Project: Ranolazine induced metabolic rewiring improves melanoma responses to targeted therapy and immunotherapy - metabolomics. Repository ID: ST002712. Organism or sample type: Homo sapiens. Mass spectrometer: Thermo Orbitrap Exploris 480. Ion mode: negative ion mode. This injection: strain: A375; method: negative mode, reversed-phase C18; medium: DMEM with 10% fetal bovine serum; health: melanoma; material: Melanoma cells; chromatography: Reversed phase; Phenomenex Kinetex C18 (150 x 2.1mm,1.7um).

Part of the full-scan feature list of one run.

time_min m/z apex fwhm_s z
0.79 648.951 2.2e5 5 -
0.79 789.948 2.1e5 6 -
0.79 561.982 1.8e5 5 -
0.79 693.946 1.8e5 5 -
0.79 688.945 1.7e5 5 -
0.79 633.956 1.7e5 5 -
0.79 572.959 1.6e5 3 -
0.79 676.964 1.6e5 4 -
0.79 871.949 1.3e5 4 -
0.79 621.947 1.2e5 3 -
0.79 736.924 1.1e5 5 -
0.79 562.937 7.8e4 4 -
0.79 762.961 6.4e5 4 -
0.79 524.996 3.3e5 7 -
0.79 316.984 2.8e5 12 -
0.79 594.961 2.4e5 2 -
0.79 712.963 2.3e5 7 -
0.79 767.934 2.2e5 4 -
0.79 127.038 2.1e5 12 -
0.79 635.963 2.0e5 5 -
0.79 778.934 2.0e5 4 -
0.79 293.012 1.8e5 1 -
0.79 625.941 1.7e5 4 -
0.79 611.943 1.6e5 4 -
0.79 557.953 1.5e5 3 -
0.79 729.947 1.5e5 3 -
0.79 660.932 1.4e5 3 -
0.79 734.948 1.4e5 4 -
0.79 708.943 1.2e5 2 -
0.79 902.922 1.1e5 2 -
0.79 722.939 9.9e4 2 -
0.79 656.912 9.5e4 5 -
0.79 739.920 9.2e4 2 -
0.79 373.018 9.0e4 2 -
0.80 590.968 6.7e5 6 -
0.80 600.971 5.4e5 7 -
0.80 666.942 4.8e5 6 -
0.80 620.967 4.2e5 4 -
0.80 682.974 3.9e5 7 -
0.80 748.945 3.7e5 5 -
